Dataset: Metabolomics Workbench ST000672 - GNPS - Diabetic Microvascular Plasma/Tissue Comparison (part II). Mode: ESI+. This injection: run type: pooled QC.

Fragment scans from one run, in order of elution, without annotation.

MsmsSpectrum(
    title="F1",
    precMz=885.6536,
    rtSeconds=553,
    ms2={59.0658: 18, 88.1122: 35, 184.0723: 54, 184.0803: 8, 235.0946: 26, 355.2844: 12, 385.2662: 16, 524.4749: 48, 549.4872: 10, 550.4953: 100, 574.5068: 20, 576.5026: 30, 612.4633: 21, 623.4987: 16, 624.4930: 16, 624.5173: 31, 803.6216: 24, 825.5776: 18, 825.6243: 12, 827.6492: 12, 867.7240: 18, 868.7070: 68}
)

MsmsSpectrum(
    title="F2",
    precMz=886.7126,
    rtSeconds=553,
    ms2={277.2165: 7, 335.2566: 3, 337.2687: 3, 339.2906: 3, 541.4267: 15, 550.4951: 4, 565.4342: 3, 571.4680: 10, 573.4849: 64, 575.5052: 37, 577.4921: 3, 577.5183: 7, 587.4683: 15, 589.4805: 42, 595.4592: 6, 597.4842: 14, 599.5089: 13, 601.4989: 3, 601.5335: 3, 613.4819: 47, 615.5060: 15, 617.4814: 3, 619.4752: 4, 621.4831: 4, 625.5339: 4, 627.5070: 3, 645.4710: 3, 803.4976: 3, 804.5673: 4, 809.6264: 6, 851.7048: 8, 851.7247: 6, 868.7205: 4, 869.7203: 100, 869.7758: 5, 878.0856: 3}
)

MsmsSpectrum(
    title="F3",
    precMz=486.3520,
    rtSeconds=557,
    ms2={88.1113: 41, 102.1289: 5, 427.3279: 10, 486.3587: 100}
)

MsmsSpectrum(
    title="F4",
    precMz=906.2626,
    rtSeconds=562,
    ms2={147.0656: 1, 207.0328: 2, 221.0836: 4, 266.9974: 1, 281.0493: 4, 295.1030: 2, 326.9601: 1, 341.0201: 7, 355.0681: 15, 400.9779: 1, 415.0381: 1, 429.0848: 20, 489.0619: 1, 503.1037: 2, 889.2229: 1, 903.3583: 1, 906.2574: 100}
)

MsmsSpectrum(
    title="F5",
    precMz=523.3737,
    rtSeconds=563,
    ms2={95.0877: 2, 109.1035: 3, 121.0987: 1, 123.1179: 3, 132.1353: 2, 135.1208: 1, 149.1328: 3, 154.0616: 2, 177.1635: 2, 182.0515: 2, 191.0753: 2, 195.1014: 3, 197.0816: 42, 203.1012: 2, 203.1775: 2, 211.0956: 3, 219.1039: 2, 231.1028: 4, 235.1115: 2, 237.1194: 2, 245.1086: 2, 251.1347: 2, 273.1539: 2, 287.1652: 2, 313.2871: 3, 315.1894: 1, 441.3132: 1, 445.3638: 1, 473.3372: 2, 473.3492: 2, 477.3703: 4, 491.3347: 1, 491.3530: 2, 491.3645: 6, 505.3683: 13, 523.3768: 100}
)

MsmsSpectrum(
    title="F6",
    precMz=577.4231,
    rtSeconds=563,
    ms2={95.0853: 1, 123.1192: 1, 145.1047: 1, 149.1299: 2, 151.0727: 1, 161.1328: 1, 163.1474: 1, 169.0877: 1, 177.1627: 1, 181.0872: 1, 197.0814: 35, 203.1803: 2, 211.0947: 1, 229.1951: 1, 231.2112: 2, 237.1119: 2, 245.2273: 1, 251.1278: 1, 257.2267: 1, 263.1292: 1, 325.2813: 1, 355.2272: 1, 367.3360: 1, 381.3446: 1, 393.3466: 1, 413.2665: 2, 427.2856: 1, 441.3071: 1, 463.3114: 1, 507.3482: 1, 513.3808: 1, 545.3988: 3, 546.4023: 1, 559.4144: 3, 560.3920: 1, 577.4235: 100}
)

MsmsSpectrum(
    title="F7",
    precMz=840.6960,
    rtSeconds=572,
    ms2={135.1173: 1, 197.0806: 1, 233.1914: 1, 235.2058: 1, 261.2209: 1, 263.2351: 1, 311.2601: 1, 337.2734: 2, 493.4284: 1, 495.4312: 1, 519.4474: 1, 541.4265: 1, 543.4409: 16, 545.4548: 10, 547.4705: 3, 569.4564: 12, 571.4727: 13, 573.4855: 8, 575.5034: 1, 595.4738: 2, 597.4854: 5, 599.5037: 12, 601.5189: 1, 623.5125: 1, 625.5102: 1, 782.5718: 1, 805.6689: 2, 823.6791: 15, 838.0258: 1, 840.7036: 100}
)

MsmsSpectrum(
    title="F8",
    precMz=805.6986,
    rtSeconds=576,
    ms2={59.0628: 4, 184.0731: 10, 185.0769: 1, 413.2678: 4, 414.2676: 5, 415.2575: 2, 415.2767: 2, 508.4311: 2, 519.4356: 1, 536.4816: 1, 545.4523: 1, 546.4695: 1, 562.4793: 1, 574.4795: 1, 576.5026: 1, 622.4732: 1, 622.4983: 2, 688.7178: 2, 718.5327: 1, 745.6107: 2, 746.4972: 3, 787.6231: 2, 787.6570: 1, 787.7935: 1, 805.6898: 100}
)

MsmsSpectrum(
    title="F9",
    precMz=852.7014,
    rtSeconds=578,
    ms2={95.0896: 1, 149.1300: 1, 184.0742: 1, 311.2482: 1, 313.2687: 1, 339.2976: 1, 367.2594: 1, 507.4413: 13, 520.5067: 4, 533.4552: 1, 547.4771: 3, 561.5329: 3, 579.4493: 2, 579.4965: 3, 581.4626: 2, 593.4557: 1, 595.4507: 1, 595.4907: 1, 607.4742: 1, 623.4816: 1, 623.5142: 2, 765.4868: 2, 792.6237: 3, 792.6594: 1, 793.4747: 2, 793.6191: 4, 793.6434: 2, 794.6312: 10, 801.6180: 2, 801.6724: 1, 817.6491: 3, 820.5810: 1, 834.7970: 1, 835.6646: 3, 835.7086: 2, 852.6993: 100}
)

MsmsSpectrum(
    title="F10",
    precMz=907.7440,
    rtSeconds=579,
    ms2={59.0632: 3, 147.0680: 1, 184.0757: 1, 221.0824: 1, 281.0526: 1, 341.0209: 1, 355.0658: 1, 429.0913: 2, 430.0880: 1, 792.5689: 1, 806.5717: 10, 820.6088: 1, 820.6536: 1, 821.6831: 1, 822.6248: 1, 822.6705: 13, 847.6448: 2, 890.1004: 1, 890.7006: 3, 890.7249: 1, 904.6937: 1, 907.7425: 100}
)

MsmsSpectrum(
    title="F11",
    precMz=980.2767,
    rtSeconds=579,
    ms2={147.0650: 1, 207.0338: 1, 221.0840: 3, 266.9969: 1, 281.0518: 7, 291.2333: 1, 295.1043: 1, 341.0168: 3, 355.0698: 7, 369.1213: 1, 415.0373: 3, 429.0880: 13, 489.0513: 1, 503.1049: 8, 655.5008: 1, 922.6962: 1, 963.2385: 2, 963.7291: 13, 977.1248: 1, 980.2766: 100}
)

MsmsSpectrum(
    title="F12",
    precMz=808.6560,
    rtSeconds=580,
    ms2={184.0726: 22, 185.0747: 3, 186.0744: 1, 208.0975: 1, 210.1100: 2, 603.5323: 1, 623.5014: 2, 625.5178: 4, 721.5953: 1, 749.5016: 3, 749.5287: 1, 749.5554: 1, 773.5983: 1, 808.6530: 100}
)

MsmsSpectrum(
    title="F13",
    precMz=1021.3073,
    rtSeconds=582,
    ms2={59.0635: 3, 184.0731: 3, 693.4770: 2, 848.6425: 1, 1018.0394: 1, 1021.2979: 100}
)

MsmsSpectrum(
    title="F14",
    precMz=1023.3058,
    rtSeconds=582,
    ms2={59.0649: 3, 184.0711: 3, 597.4890: 1, 599.5487: 1, 657.3993: 1, 694.4967: 2, 695.5040: 1, 845.6354: 2, 847.6888: 2, 938.6599: 1, 963.5091: 1, 1023.3000: 100}
)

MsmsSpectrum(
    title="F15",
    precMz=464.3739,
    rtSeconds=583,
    ms2={74.0987: 80, 88.1126: 25, 102.1324: 3, 109.1177: 2, 171.1427: 9, 381.2390: 7, 447.1310: 12, 462.8064: 10, 464.3703: 100}
)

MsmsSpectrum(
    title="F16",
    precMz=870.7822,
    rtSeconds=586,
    ms2={121.1014: 3, 135.1167: 3, 149.1324: 4, 161.1317: 3, 163.1484: 3, 175.1482: 3, 183.0654: 24, 203.1794: 3, 217.1952: 3, 223.0963: 2, 261.2207: 3, 263.2351: 3, 337.2755: 3, 338.2788: 3, 570.4591: 4, 571.4716: 26, 572.4755: 71, 573.4812: 95, 574.4907: 36, 575.4938: 41, 597.4876: 10, 598.4917: 34, 599.4974: 56, 600.5056: 30, 601.5090: 37, 602.5209: 2, 603.5243: 3, 611.5588: 3, 793.6136: 25, 795.6327: 6, 810.6412: 7, 811.6264: 2, 835.7099: 11, 852.7206: 3, 853.7181: 100, 867.9623: 4}
)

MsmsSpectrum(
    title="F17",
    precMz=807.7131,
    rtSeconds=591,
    ms2={184.0728: 64, 185.0757: 8, 509.4498: 3, 510.4620: 2, 521.4521: 2, 522.4586: 3, 533.4506: 3, 535.4684: 7, 536.4721: 12, 547.4770: 4, 548.4773: 6, 553.4829: 3, 562.4925: 2, 564.5034: 2, 624.5635: 3, 720.5875: 3, 748.5575: 3, 789.7953: 2, 798.6570: 2, 804.9874: 4, 805.0662: 3, 807.7093: 100}
)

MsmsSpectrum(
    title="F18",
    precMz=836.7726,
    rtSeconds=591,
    ms2={88.1128: 33, 184.0721: 18, 185.0763: 3, 491.4405: 6, 549.5041: 2, 551.5062: 2, 577.5237: 2, 579.5209: 3, 579.5424: 3, 651.5405: 17, 653.6038: 12, 735.5716: 14, 777.5776: 7, 777.6070: 13, 819.6866: 5, 834.0160: 5, 836.7616: 100}
)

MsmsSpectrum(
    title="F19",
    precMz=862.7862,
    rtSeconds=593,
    ms2={59.0622: 1, 88.0776: 1, 88.1136: 21, 184.0760: 1, 196.0968: 1, 197.0791: 1, 235.0962: 3, 519.4462: 1, 521.4581: 3, 545.4544: 1, 547.4665: 3, 549.4940: 2, 551.5012: 7, 560.4561: 1, 573.4855: 2, 575.4985: 2, 577.5076: 1, 601.5330: 1, 761.5593: 1, 761.5848: 2, 845.6906: 1, 845.7266: 1, 860.0458: 1, 862.7771: 100}
)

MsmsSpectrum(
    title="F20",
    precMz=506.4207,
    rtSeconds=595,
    ms2={88.1132: 17, 102.1314: 7, 116.1432: 100, 506.4146: 13}
)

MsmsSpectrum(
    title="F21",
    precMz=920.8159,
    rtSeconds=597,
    ms2={201.1638: 3, 203.1790: 3, 263.2389: 3, 269.2258: 4, 287.2375: 4, 295.2426: 4, 311.2379: 9, 313.2511: 11, 337.2737: 12, 339.2889: 3, 571.4685: 3, 573.4869: 64, 574.4895: 4, 575.5029: 75, 597.4883: 5, 599.5028: 68, 601.5159: 21, 621.4865: 22, 623.5035: 100, 625.5150: 15, 647.5045: 20, 649.5192: 62, 651.5302: 8, 885.7310: 6, 903.7424: 82, 917.8285: 5}
)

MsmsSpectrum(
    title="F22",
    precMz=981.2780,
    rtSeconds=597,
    ms2={102.1284: 2, 118.1270: 1, 147.0650: 1, 221.0815: 3, 222.0844: 1, 266.9930: 1, 267.9933: 1, 281.0510: 6, 282.0494: 2, 295.0993: 1, 295.1130: 1, 296.1015: 2, 341.0129: 4, 342.0208: 3, 347.2755: 1, 355.0473: 1, 355.0678: 5, 356.0719: 4, 415.0420: 2, 416.0352: 1, 429.0894: 4, 430.0928: 5, 503.0964: 4, 504.1056: 5, 823.6782: 3, 894.7060: 1, 899.6981: 11, 928.6592: 1, 945.7937: 1, 949.7050: 2, 949.7485: 5, 964.7236: 7, 964.7592: 4, 978.6639: 2, 981.2773: 100}
)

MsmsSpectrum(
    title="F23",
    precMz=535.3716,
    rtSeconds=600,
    ms2={88.1152: 14, 116.1405: 9, 123.1210: 12, 169.0856: 6, 173.1316: 9, 197.0824: 100, 203.1862: 9, 215.1810: 13, 231.1030: 7, 448.2649: 14, 475.2875: 9}
)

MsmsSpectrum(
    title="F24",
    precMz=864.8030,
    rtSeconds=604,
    ms2={88.1135: 39, 197.0811: 2, 519.4752: 2, 846.6858: 1, 864.7938: 100}
)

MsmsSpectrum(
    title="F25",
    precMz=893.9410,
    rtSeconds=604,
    ms2={88.1134: 53, 89.1156: 9, 90.1205: 4, 116.1436: 7, 184.0750: 18, 524.4799: 5, 547.4630: 7, 548.4871: 3, 549.4886: 10, 575.3887: 3, 576.3889: 6, 577.5091: 3, 578.5247: 3, 578.5535: 4, 595.4700: 4, 620.5244: 3, 621.4899: 4, 792.5814: 22, 792.6165: 17, 806.5150: 3, 806.5677: 100, 806.7996: 9, 828.6451: 3, 828.6777: 15, 858.6932: 8, 876.7269: 7, 876.7861: 6, 879.7413: 5, 890.9805: 3}
)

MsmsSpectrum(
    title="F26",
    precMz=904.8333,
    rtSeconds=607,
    ms2={60.0834: 1, 100.1137: 1, 102.1289: 38, 559.5058: 3, 575.5035: 1, 576.4977: 1, 602.5247: 1, 622.4940: 1, 623.4993: 2, 624.5038: 3, 887.7424: 1, 904.8250: 100}
)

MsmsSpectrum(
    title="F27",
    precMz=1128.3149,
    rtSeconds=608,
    ms2={147.0642: 1, 184.0757: 1, 207.0315: 1, 221.0845: 3, 266.9991: 1, 281.0515: 5, 295.1027: 2, 341.0176: 3, 355.0696: 11, 369.1237: 1, 415.0316: 1, 429.0876: 11, 489.0584: 1, 503.1049: 4, 577.1143: 1, 651.1424: 1, 1111.2887: 3, 1128.3157: 100}
)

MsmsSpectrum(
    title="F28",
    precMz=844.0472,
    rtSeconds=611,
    ms2={184.0716: 100, 547.4570: 34, 573.5187: 28, 627.5380: 58}
)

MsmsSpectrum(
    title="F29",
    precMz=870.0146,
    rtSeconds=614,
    ms2={88.1140: 63, 89.1136: 11, 89.1203: 8, 123.1130: 18, 181.0880: 16, 184.0747: 22, 222.1276: 6, 233.2353: 6, 312.2415: 28, 522.4945: 37, 523.4670: 37, 523.5154: 46, 524.4847: 37, 553.5112: 38, 572.4856: 48, 574.4899: 38, 576.5114: 38, 596.4758: 39, 597.5104: 49, 599.4924: 39, 600.5226: 39, 613.6198: 30, 627.5211: 100, 687.5482: 21, 782.5649: 89, 796.7441: 34}
)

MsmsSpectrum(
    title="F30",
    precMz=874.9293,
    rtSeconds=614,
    ms2={263.2361: 4, 265.2507: 2, 313.2725: 2, 573.4852: 11, 574.4896: 28, 575.4992: 100, 576.5054: 65, 577.5112: 94, 578.5207: 18, 579.5233: 18, 599.5017: 12, 600.5057: 44, 601.5123: 86, 602.5203: 14, 603.5285: 37, 604.5377: 4, 605.5398: 5, 839.7399: 9, 857.7484: 61, 871.9797: 4}
)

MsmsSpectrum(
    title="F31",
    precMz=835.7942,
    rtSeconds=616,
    ms2={184.0734: 4, 263.2367: 2, 313.2721: 3, 534.4557: 2, 535.4724: 13, 536.4763: 29, 537.4861: 42, 538.4908: 70, 547.4704: 6, 548.4768: 12, 549.4894: 13, 550.4904: 26, 551.4974: 4, 552.5049: 8, 561.4872: 50, 562.4912: 100, 563.5004: 26, 564.5069: 54, 565.5203: 3, 566.5239: 5, 575.5009: 33, 576.5056: 79, 577.5210: 10, 578.5201: 27, 589.5214: 2, 590.5234: 8, 592.5336: 3, 604.5376: 3, 734.5636: 3, 776.5892: 2, 818.7288: 7, 833.0817: 4}
)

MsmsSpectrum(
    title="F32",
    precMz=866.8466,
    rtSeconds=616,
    ms2={88.1136: 100, 311.2362: 5, 521.4936: 92, 551.5034: 8, 584.4734: 5, 586.4941: 5, 595.5063: 18, 598.4960: 5, 621.4861: 8, 849.7285: 20}
)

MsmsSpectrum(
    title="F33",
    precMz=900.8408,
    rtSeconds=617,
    ms2={263.2367: 2, 265.2523: 2, 339.2893: 3, 575.5024: 3, 576.5072: 4, 577.5138: 5, 578.5231: 3, 579.5247: 4, 599.5011: 10, 600.5061: 20, 601.5167: 100, 602.5234: 25, 603.5308: 71, 604.5380: 6, 605.5405: 7, 626.5223: 5, 627.5270: 8, 629.5447: 3, 865.7594: 5, 883.7672: 42, 897.9117: 3}
)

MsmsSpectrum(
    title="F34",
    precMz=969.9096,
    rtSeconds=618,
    ms2={88.1130: 100, 89.1165: 9, 100.1115: 4, 184.0744: 13, 966.6202: 5, 966.7390: 3}
)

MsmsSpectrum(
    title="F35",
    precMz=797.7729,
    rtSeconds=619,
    ms2={496.4453: 3, 523.4734: 53, 524.4763: 100, 551.5044: 23, 552.5079: 54, 580.5388: 3}
)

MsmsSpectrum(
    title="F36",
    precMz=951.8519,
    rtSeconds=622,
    ms2={295.2397: 3, 313.2520: 8, 314.2545: 4, 339.2875: 5, 575.5020: 3, 576.5057: 6, 601.5198: 7, 602.5226: 10, 603.5327: 32, 604.5348: 57, 605.5445: 3, 606.5488: 4, 626.5208: 2, 630.5516: 3, 649.5138: 4, 650.5168: 8, 651.5322: 49, 652.5366: 100, 653.5471: 8, 654.5501: 20, 677.5483: 3, 678.5499: 8, 916.7801: 4, 934.7914: 77, 948.7770: 4}
)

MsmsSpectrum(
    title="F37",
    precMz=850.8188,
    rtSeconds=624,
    ms2={549.4830: 7, 550.4897: 11, 551.5005: 45, 552.5057: 28, 553.5085: 29, 575.5015: 16, 576.5052: 52, 577.5124: 100, 578.5204: 11, 579.5239: 14, 605.5432: 2, 833.7507: 3}
)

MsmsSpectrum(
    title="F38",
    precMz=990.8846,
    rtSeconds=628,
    ms2={102.1279: 11, 631.6123: 2, 889.7887: 2, 905.7573: 83, 908.7704: 13, 930.7528: 5, 931.7211: 2, 932.7562: 3, 932.7895: 5, 955.8585: 5, 973.8444: 2, 990.8779: 100}
)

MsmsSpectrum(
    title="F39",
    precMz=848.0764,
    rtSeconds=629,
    ms2={59.0614: 12, 88.1106: 15, 102.1283: 12, 184.0745: 32, 547.4749: 8, 547.4980: 17, 548.4825: 8, 549.4802: 100, 550.4881: 90, 551.5046: 53, 563.5118: 9, 565.5239: 9, 573.4872: 39, 573.5151: 4, 574.4648: 28, 574.5109: 17, 575.4738: 6, 575.5035: 72, 575.5364: 13, 576.5037: 41, 576.5311: 9, 577.4914: 19, 577.5145: 19, 578.5387: 26, 602.5192: 13, 760.5833: 60, 812.8173: 5, 830.8814: 10, 830.9160: 16}
)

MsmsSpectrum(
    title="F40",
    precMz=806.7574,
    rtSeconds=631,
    ms2={184.0731: 100, 507.4803: 8, 509.4927: 33, 533.4921: 82, 535.5065: 35, 537.5203: 41, 547.4642: 20, 561.5235: 29, 563.5394: 15, 789.7315: 12, 806.7580: 52}
)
